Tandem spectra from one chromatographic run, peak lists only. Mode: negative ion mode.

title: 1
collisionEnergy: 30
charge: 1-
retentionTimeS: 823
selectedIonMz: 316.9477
mz: [112.985]
h: [100]

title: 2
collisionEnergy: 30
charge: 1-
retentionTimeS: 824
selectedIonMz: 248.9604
mz: [112.985, 173.484]
h: [100, 5]

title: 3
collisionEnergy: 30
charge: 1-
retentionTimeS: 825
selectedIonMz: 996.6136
mz: [112.985, 406.807, 406.841, 425.157, 737.245, 879.606, 960.988]
h: [100, 24, 28, 24, 31, 23, 22]

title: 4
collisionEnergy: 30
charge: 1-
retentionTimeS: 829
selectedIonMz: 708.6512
mz: [126.069, 148.811, 148.836, 236.093]
h: [25, 40, 100, 24]

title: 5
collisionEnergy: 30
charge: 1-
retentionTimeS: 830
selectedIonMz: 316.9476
mz: [112.985]
h: [100]

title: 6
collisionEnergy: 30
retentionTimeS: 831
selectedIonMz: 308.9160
mz: [75.881, 104.954, 109.887, 112.985, 152.084, 167.910, 185.964, 215.058, 291.005]
h: [4, 100, 5, 9, 7, 5, 5, 6, 6]

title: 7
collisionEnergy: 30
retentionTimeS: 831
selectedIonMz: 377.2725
mz: [104.954, 112.985, 148.818, 148.836, 148.847, 153.119, 189.894, 260.736, 282.035]
h: [100, 20, 15, 30, 17, 8, 8, 8, 8]

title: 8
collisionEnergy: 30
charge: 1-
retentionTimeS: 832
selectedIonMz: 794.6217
mz: [179.980, 219.066, 225.971, 415.804, 485.845, 514.352, 535.487, 764.574, 779.599, 794.621]
h: [6, 11, 6, 5, 5, 5, 5, 12, 100, 7]

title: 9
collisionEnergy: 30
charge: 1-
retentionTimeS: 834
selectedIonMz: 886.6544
mz: [148.811, 148.823, 148.828, 148.835, 148.841, 148.847, 279.233, 281.249, 337.311, 339.327]
h: [7, 7, 8, 19, 7, 8, 100, 19, 9, 28]

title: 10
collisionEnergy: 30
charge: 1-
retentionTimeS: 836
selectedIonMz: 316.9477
mz: [112.985]
h: [100]

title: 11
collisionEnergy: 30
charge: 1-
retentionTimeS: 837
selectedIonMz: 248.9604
mz: [112.985, 173.485]
h: [100, 5]

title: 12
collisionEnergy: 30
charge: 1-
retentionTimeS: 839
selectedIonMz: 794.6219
mz: [114.995, 166.083, 208.127, 219.067, 488.116, 554.154, 556.852, 561.716, 588.545, 779.599]
h: [11, 12, 12, 11, 12, 11, 11, 12, 11, 100]

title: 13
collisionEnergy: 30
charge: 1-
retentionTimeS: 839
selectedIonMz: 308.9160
mz: [102.956, 104.954, 112.985, 158.188]
h: [5, 100, 12, 5]

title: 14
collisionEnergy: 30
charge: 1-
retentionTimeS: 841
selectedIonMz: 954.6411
mz: [112.985, 341.699, 376.043, 408.779, 650.316, 656.344, 731.312]
h: [100, 30, 26, 30, 22, 29, 29]

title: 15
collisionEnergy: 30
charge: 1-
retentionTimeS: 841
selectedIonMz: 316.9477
mz: [112.985]
h: [100]

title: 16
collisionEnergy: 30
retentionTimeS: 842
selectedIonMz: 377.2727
mz: [102.957, 104.954, 112.985, 178.015, 190.877, 228.979]
h: [9, 100, 17, 7, 6, 6]

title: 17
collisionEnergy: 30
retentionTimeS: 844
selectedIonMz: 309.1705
mz: [104.954, 137.097, 148.833, 148.839, 148.845, 152.084, 171.102, 209.118, 209.155, 291.197]
h: [100, 13, 31, 12, 12, 12, 11, 12, 13, 24]

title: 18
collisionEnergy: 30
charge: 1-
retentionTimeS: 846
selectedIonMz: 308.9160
mz: [104.954, 112.985, 148.821, 148.833, 148.845]
h: [100, 8, 8, 24, 9]

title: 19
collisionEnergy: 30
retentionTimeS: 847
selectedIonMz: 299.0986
mz: [94.925, 104.954, 148.822, 148.828, 148.834, 148.840, 148.845, 148.851, 154.947, 196.994]
h: [71, 24, 32, 32, 80, 29, 34, 27, 51, 100]

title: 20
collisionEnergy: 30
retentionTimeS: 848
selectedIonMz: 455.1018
mz: [77.045, 112.985, 114.990, 115.991, 168.017, 201.944, 384.001, 384.947, 407.449, 434.353]
h: [9, 100, 12, 11, 10, 11, 10, 9, 10, 11]

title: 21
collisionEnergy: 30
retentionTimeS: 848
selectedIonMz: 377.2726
mz: [104.954, 112.985, 183.188, 304.927]
h: [100, 19, 6, 6]

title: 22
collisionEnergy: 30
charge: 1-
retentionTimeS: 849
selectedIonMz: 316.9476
mz: [112.985]
h: [100]

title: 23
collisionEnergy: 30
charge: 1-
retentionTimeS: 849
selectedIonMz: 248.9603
mz: [112.985, 173.484]
h: [100, 4]

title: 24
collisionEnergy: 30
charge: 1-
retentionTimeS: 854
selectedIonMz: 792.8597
mz: [112.985, 193.020, 203.800, 226.213, 248.961, 372.877, 399.106, 444.079, 498.095, 517.919]
h: [57, 21, 21, 24, 100, 22, 26, 21, 26, 24]

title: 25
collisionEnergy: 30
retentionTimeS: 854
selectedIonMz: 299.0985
mz: [94.925, 97.903, 102.957, 104.954, 137.141, 154.947, 179.912, 196.994, 201.944, 239.042]
h: [100, 16, 17, 24, 18, 32, 17, 78, 15, 49]

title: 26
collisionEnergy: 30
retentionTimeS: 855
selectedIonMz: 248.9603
mz: [112.985]
h: [100]

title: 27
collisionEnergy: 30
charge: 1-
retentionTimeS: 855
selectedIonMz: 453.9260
mz: [112.985, 113.989, 127.055, 210.896, 221.990, 242.870]
h: [100, 41, 8, 9, 8, 8]

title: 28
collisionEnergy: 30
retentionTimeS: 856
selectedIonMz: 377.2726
mz: [82.885, 102.956, 103.069, 104.954, 112.985, 168.146, 364.306]
h: [7, 6, 6, 100, 17, 6, 8]

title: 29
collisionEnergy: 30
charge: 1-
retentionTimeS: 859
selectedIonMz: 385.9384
mz: [112.985, 113.989, 116.838, 236.183, 247.143, 347.224]
h: [100, 69, 50, 43, 46, 48]

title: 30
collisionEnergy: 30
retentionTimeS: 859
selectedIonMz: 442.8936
mz: [77.893, 102.957, 336.264, 356.261]
h: [45, 100, 50, 51]

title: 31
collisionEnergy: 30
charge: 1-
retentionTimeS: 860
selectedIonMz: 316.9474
mz: [112.985]
h: [100]

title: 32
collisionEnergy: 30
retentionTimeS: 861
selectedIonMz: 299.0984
mz: [97.126, 111.937, 131.172, 154.947, 183.881, 196.994, 239.040]
h: [18, 17, 18, 49, 16, 100, 25]

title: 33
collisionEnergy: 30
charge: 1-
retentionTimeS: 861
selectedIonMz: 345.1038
mz: [98.934, 175.064, 196.994, 223.061, 239.041, 257.051, 293.995]
h: [10, 9, 51, 9, 100, 16, 10]

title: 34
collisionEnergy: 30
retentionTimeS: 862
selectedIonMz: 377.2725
mz: [127.896, 148.830, 148.894, 160.019, 172.971, 236.747, 341.171, 365.862]
h: [28, 100, 25, 27, 26, 25, 25, 27]

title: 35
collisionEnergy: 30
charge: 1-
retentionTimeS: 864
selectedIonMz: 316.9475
mz: [112.985]
h: [100]

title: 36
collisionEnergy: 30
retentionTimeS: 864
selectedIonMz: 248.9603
mz: [112.985]
h: [100]

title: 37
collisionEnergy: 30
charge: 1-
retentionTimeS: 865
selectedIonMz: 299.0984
mz: [106.029, 139.848, 154.947, 196.994, 239.041, 252.048]
h: [24, 18, 54, 100, 37, 17]

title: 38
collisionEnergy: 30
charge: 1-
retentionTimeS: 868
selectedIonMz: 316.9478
mz: [112.985]
h: [100]

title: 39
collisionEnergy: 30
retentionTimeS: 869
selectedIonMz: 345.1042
mz: [148.815, 148.827, 148.833, 148.839, 148.845, 148.850, 154.948, 196.994, 239.041, 257.052]
h: [8, 11, 31, 11, 9, 9, 10, 55, 100, 14]

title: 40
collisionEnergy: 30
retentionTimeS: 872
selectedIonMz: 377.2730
mz: [79.309, 85.450, 85.655, 87.683, 111.474, 132.860, 152.085, 153.262, 173.486, 205.708]
h: [32, 35, 34, 34, 30, 48, 38, 35, 100, 35]

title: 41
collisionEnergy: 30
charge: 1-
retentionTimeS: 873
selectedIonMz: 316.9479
mz: [112.985]
h: [100]

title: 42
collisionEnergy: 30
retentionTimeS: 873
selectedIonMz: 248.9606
mz: [112.985]
h: [100]

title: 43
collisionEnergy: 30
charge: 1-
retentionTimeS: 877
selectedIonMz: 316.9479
mz: [112.985]
h: [100]

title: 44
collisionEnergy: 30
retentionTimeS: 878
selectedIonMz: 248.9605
mz: [112.985]
h: [100]

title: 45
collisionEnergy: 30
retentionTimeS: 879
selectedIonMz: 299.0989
mz: [148.831, 154.947, 166.199, 196.994, 215.005, 217.229, 239.041, 252.088, 271.229, 283.795]
h: [26, 60, 7, 100, 14, 8, 51, 9, 10, 8]

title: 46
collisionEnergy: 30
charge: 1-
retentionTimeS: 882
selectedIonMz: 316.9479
mz: [112.985]
h: [100]

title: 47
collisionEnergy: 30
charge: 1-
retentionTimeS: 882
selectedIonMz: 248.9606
mz: [112.985]
h: [100]

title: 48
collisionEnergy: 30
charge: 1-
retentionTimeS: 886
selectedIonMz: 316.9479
mz: [112.985]
h: [100]

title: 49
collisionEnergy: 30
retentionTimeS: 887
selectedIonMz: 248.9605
mz: [112.985]
h: [100]

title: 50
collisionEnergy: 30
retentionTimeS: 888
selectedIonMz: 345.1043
mz: [148.810, 148.816, 148.821, 148.833, 148.839, 148.845, 196.994, 239.041, 299.099, 325.115]
h: [8, 7, 10, 31, 10, 11, 46, 100, 7, 7]

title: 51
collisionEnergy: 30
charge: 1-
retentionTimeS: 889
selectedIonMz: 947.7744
mz: [148.817, 148.823, 148.828, 148.836, 148.841, 148.847, 148.853, 562.752, 731.763, 947.773]
h: [10, 12, 20, 27, 12, 11, 10, 8, 16, 100]

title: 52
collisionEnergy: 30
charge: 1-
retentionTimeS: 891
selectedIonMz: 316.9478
mz: [112.985]
h: [100]

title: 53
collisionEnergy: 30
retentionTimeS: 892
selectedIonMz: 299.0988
mz: [154.947, 182.818, 182.872, 196.995, 225.187, 232.116, 239.042, 254.815]
h: [100, 32, 27, 97, 30, 28, 35, 30]

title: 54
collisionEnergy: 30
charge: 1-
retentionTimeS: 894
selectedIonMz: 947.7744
mz: [78.078, 122.162, 148.829, 148.835, 298.144, 412.919, 606.711, 646.365, 731.769, 947.776]
h: [8, 7, 13, 20, 6, 8, 9, 8, 21, 100]

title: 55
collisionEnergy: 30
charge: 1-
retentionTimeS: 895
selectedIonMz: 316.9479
mz: [112.985]
h: [100]

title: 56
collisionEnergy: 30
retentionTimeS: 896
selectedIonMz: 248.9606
mz: [112.985]
h: [100]

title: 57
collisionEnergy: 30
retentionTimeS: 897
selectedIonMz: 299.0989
mz: [148.817, 148.835, 154.947, 196.995, 289.719]
h: [37, 74, 32, 100, 17]

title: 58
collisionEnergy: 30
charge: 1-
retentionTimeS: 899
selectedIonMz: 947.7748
mz: [314.749, 352.183, 383.462, 401.022, 474.431, 529.989, 535.003, 731.766, 947.773]
h: [15, 14, 15, 15, 14, 16, 17, 17, 100]

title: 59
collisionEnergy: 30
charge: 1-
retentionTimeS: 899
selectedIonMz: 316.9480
mz: [112.985]
h: [100]

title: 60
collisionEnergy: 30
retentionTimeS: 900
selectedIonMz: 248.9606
mz: [112.985]
h: [100]

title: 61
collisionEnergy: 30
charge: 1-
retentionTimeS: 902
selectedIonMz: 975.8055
mz: [119.151, 153.107, 186.949, 261.973, 358.705, 381.065, 381.257, 469.664, 471.776, 975.805]
h: [9, 11, 9, 10, 9, 11, 10, 11, 10, 100]

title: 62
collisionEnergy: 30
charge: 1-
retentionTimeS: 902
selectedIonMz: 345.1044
mz: [120.044, 146.029, 148.832, 154.948, 165.936, 196.994, 239.041, 303.996]
h: [9, 9, 39, 10, 9, 74, 100, 10]

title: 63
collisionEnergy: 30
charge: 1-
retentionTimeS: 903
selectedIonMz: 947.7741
mz: [148.106, 236.164, 553.497, 723.157, 947.779]
h: [27, 24, 22, 32, 100]

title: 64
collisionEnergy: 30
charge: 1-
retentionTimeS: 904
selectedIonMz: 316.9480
mz: [112.985]
h: [100]

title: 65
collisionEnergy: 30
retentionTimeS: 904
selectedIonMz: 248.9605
mz: [112.985]
h: [100]

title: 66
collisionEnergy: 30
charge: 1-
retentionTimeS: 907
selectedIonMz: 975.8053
mz: [147.878, 178.192, 253.231, 289.732, 363.280, 470.739, 759.803, 867.695, 975.805]
h: [8, 8, 9, 10, 10, 10, 10, 10, 100]

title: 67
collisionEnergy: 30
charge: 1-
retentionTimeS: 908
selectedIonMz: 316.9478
mz: [112.985]
h: [100]

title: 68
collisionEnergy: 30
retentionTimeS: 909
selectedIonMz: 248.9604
mz: [112.985]
h: [100]

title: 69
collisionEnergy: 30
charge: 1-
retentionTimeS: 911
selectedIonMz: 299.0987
mz: [98.111, 105.856, 120.043, 138.032, 154.947, 196.994, 239.041, 244.204, 288.774]
h: [18, 18, 18, 22, 44, 100, 43, 20, 18]

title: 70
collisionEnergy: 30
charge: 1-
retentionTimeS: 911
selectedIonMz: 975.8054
mz: [91.033, 123.856, 150.810, 172.867, 190.094, 239.156, 285.244, 330.847, 359.762, 975.802]
h: [17, 18, 16, 16, 21, 19, 19, 20, 18, 100]

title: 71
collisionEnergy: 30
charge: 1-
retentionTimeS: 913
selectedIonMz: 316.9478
mz: [112.985]
h: [100]

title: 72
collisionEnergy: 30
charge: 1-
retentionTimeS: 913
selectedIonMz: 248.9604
mz: [112.985]
h: [100]

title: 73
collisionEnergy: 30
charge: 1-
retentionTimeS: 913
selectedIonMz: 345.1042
mz: [148.817, 148.823, 148.828, 148.835, 148.841, 148.847, 196.994, 239.041, 257.052, 313.169]
h: [10, 14, 12, 24, 13, 10, 59, 100, 7, 7]

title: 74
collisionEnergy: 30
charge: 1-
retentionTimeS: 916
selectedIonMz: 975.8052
mz: [87.974, 127.075, 148.834, 302.285, 364.866, 394.798, 404.755, 656.568, 975.808]
h: [27, 27, 100, 27, 30, 27, 28, 29, 77]

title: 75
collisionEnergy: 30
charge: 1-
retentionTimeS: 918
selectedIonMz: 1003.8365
mz: [148.811, 148.817, 148.823, 148.828, 148.836, 148.841, 148.847, 564.604, 699.152, 1003.837]
h: [34, 49, 50, 63, 100, 77, 50, 31, 30, 82]

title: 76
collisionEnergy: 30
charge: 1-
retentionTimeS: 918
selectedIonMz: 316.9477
mz: [112.985]
h: [100]

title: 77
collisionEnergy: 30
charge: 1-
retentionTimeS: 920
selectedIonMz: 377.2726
mz: [104.954, 119.950, 148.832, 219.173, 255.876]
h: [100, 12, 59, 13, 14]

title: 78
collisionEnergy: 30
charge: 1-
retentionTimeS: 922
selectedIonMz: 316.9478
mz: [112.985]
h: [100]

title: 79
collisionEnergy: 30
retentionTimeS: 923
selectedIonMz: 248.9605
mz: [112.985, 173.488]
h: [100, 6]

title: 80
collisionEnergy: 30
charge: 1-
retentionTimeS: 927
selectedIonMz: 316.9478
mz: [112.985]
h: [100]

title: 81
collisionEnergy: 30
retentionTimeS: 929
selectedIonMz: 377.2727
mz: [104.954, 112.985, 148.816, 148.822, 148.827, 148.834, 148.840, 148.846, 148.851, 148.857]
h: [100, 23, 26, 22, 23, 56, 16, 14, 14, 13]

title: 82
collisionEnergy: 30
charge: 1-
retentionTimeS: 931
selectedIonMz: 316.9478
mz: [112.985]
h: [100]

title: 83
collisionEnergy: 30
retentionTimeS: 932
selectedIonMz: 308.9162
mz: [85.087, 87.061, 104.954, 112.985, 209.154]
h: [4, 5, 100, 13, 6]

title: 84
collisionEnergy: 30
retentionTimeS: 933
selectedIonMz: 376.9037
mz: [104.954, 112.985, 124.675, 173.483, 173.492, 189.413, 211.840, 227.488, 293.530, 308.627]
h: [100, 19, 6, 11, 12, 6, 5, 8, 6, 6]

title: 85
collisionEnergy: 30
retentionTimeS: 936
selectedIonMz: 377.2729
mz: [104.954, 112.985, 164.839, 172.942, 283.010, 372.106]
h: [100, 22, 5, 5, 5, 5]

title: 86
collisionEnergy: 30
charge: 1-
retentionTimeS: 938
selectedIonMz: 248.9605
mz: [112.985]
h: [100]

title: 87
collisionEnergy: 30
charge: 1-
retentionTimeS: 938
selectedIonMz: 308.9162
mz: [104.954, 112.986]
h: [100, 11]

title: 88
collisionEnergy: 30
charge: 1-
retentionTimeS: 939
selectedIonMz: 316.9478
mz: [112.985]
h: [100]

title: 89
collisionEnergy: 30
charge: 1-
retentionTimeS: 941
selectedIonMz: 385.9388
mz: [112.985, 113.989, 163.941, 178.100, 235.751, 280.115, 280.712, 281.740, 312.896, 314.061]
h: [100, 41, 8, 9, 8, 9, 9, 9, 9, 9]

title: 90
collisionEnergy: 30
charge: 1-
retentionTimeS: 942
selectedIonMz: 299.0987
mz: [94.925, 94.981, 102.957, 104.954, 116.067, 154.947, 160.029, 196.995, 239.041, 254.289]
h: [100, 15, 42, 19, 15, 45, 15, 96, 35, 15]

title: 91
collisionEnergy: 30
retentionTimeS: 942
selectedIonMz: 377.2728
mz: [104.954, 112.985, 120.986, 128.115, 139.034, 172.941, 321.684, 328.834]
h: [100, 14, 6, 5, 6, 5, 5, 6]

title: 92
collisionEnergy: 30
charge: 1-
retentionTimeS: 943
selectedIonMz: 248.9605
mz: [112.985]
h: [100]

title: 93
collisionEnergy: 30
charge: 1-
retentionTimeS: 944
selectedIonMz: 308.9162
mz: [104.954, 112.985]
h: [100, 10]

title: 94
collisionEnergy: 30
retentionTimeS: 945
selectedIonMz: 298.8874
mz: [94.925, 102.956, 104.953, 139.062, 154.947, 181.190, 196.994, 239.042]
h: [100, 32, 39, 10, 12, 10, 19, 14]

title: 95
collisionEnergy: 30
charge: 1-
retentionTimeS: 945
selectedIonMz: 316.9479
mz: [112.985]
h: [100]

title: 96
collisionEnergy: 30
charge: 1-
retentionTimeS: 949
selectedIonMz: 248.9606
mz: [112.985]
h: [100]

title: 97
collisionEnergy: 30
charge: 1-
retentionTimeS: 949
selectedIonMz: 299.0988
mz: [82.038, 94.925, 101.913, 102.957, 104.954, 154.947, 196.994]
h: [9, 100, 11, 18, 26, 39, 52]

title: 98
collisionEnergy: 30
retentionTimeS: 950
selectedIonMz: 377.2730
mz: [102.957, 104.954, 112.986, 148.834, 148.845]
h: [6, 100, 15, 19, 8]

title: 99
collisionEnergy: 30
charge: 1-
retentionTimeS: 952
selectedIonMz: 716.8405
mz: [104.954, 112.985, 148.820, 148.826, 148.832, 148.838, 148.844, 172.941, 240.929, 308.917]
h: [70, 28, 27, 24, 75, 26, 25, 35, 100, 43]

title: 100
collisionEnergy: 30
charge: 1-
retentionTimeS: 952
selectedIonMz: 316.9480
mz: [112.985]
h: [100]

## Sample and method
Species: Helicoverpa armigera
MS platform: Thermo Fusion Tribrid Orbitrap
Preparation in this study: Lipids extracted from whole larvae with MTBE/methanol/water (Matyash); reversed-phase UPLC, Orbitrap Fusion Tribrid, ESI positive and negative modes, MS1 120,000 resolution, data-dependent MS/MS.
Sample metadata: material: whole larvae; method: negative mode; treatment: artificial diet with rCanPI-7 protease inhibitor; medium: artificial diet; time: mid response (12-24 h)
Project: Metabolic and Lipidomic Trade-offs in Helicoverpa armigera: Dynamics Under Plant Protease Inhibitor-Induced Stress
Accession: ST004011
